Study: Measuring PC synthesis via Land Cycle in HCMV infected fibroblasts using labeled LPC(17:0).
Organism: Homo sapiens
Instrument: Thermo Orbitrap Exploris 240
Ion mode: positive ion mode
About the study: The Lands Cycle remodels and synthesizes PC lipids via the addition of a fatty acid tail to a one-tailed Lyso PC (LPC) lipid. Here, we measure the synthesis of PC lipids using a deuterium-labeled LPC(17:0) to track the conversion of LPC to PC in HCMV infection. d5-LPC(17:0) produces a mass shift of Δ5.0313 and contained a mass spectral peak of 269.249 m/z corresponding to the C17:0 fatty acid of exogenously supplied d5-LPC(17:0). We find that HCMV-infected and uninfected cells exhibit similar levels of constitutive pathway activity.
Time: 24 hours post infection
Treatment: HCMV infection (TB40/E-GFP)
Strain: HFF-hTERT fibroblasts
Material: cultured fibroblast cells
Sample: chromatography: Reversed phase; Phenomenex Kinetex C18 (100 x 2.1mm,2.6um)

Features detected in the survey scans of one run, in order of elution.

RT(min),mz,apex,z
7.34,502.2927,2.0e5,-
7.35,939.5915,3.1e5,-
7.35,786.4825,3.1e5,-
7.35,1539.0824,2.1e5,-
7.35,915.5433,2.0e5,-
7.37,1496.0447,3.1e5,-
7.38,828.5739,4.3e5,-
7.38,718.5633,3.5e5,-
7.38,578.5310,2.8e5,-
7.38,1560.0581,2.6e5,1
7.38,1483.0904,2.1e5,-
7.38,585.5009,2.1e5,-
7.38,274.2740,1.7e5,-
7.38,492.4258,1.4e5,-
7.39,563.5190,6.4e5,-
7.39,1468.9246,6.1e5,1
7.39,778.5731,5.7e5,-
7.39,693.5616,5.7e5,-
7.39,664.6393,5.1e5,-
7.39,740.5576,5.1e5,-
7.39,836.4774,3.1e5,-
7.39,582.5257,2.6e5,-
7.39,597.5927,2.6e5,-
7.39,623.5886,2.1e5,-
7.39,413.3776,2.1e5,-
7.39,1486.9559,2.1e5,-
7.41,1490.9062,6.0e5,1
7.41,817.5771,5.9e5,-
7.41,762.4826,5.6e5,-
7.41,1470.0298,5.5e5,1
7.41,1514.0792,3.4e5,1
7.42,583.5081,6.2e5,1
7.42,743.5407,5.8e5,-
7.42,1442.0578,4.7e5,1
7.42,1498.0621,4.3e5,1
7.42,1464.0397,2.8e5,-
7.42,788.5962,1.7e5,-
7.42,833.2399,1.6e5,-
7.43,1311.8496,5.7e5,-
7.43,1333.8334,5.7e5,1
7.43,577.5187,5.4e5,-
7.43,707.4903,4.4e5,-
7.43,807.6364,3.2e5,-
7.43,607.3907,3.0e5,-
7.43,395.2257,2.9e5,-
7.43,502.3525,2.5e5,-
7.43,520.3631,2.3e5,-
7.43,819.5692,2.1e5,-
7.45,818.5061,4.8e5,-
7.45,857.5851,3.7e5,-
7.45,804.5737,3.5e5,-
7.46,712.5266,5.5e5,1
7.46,837.6084,4.7e5,-
7.46,874.5532,2.6e5,-
7.46,698.2545,1.9e5,-
7.47,1484.1056,4.8e5,1
7.47,1474.0632,4.5e5,-
7.47,836.6349,4.1e5,-
7.47,824.5382,2.9e5,-
7.47,1335.8392,1.8e5,-
7.47,371.1011,1.7e5,-
7.49,1523.0648,6.1e5,-
7.49,829.6783,4.3e5,-
7.49,1354.8939,4.2e5,-
7.49,1508.1010,3.6e5,-
7.49,667.6903,3.5e5,-
7.49,858.6168,2.6e5,-
7.50,804.6213,6.1e5,-
7.50,788.4981,5.3e5,-
7.50,609.5237,5.3e5,1
7.50,846.5994,5.2e5,-
7.50,688.5266,4.6e5,-
7.50,812.5550,3.7e5,-
7.50,1506.0889,3.1e5,-
7.50,1522.0593,3.1e5,-
7.50,359.2045,2.7e5,-
7.50,437.2726,2.1e5,-
7.51,1544.1600,5.8e5,-
7.51,1494.0889,4.6e5,-
7.51,228.9650,4.1e5,-
7.51,822.5394,3.1e5,-
7.54,754.5738,5.5e5,-
7.54,844.5362,4.2e5,-
7.54,1527.1168,3.0e5,-
7.54,1568.1613,2.9e5,-
7.55,1504.1296,6.0e5,-
7.57,1576.1227,3.1e5,-
7.57,624.2355,2.8e5,-
7.58,814.5708,6.6e5,-
7.58,745.6213,5.5e5,-
7.58,808.0759,5.3e5,-
7.59,627.5341,6.3e5,1
7.59,763.5453,4.8e5,-
7.59,564.4310,4.1e5,-
7.59,746.5957,3.5e5,-
7.61,707.5774,4.6e5,-
7.61,843.5924,3.9e5,-
7.61,731.5410,2.4e5,-
7.62,797.5413,5.3e5,-
7.62,676.5268,4.7e5,-
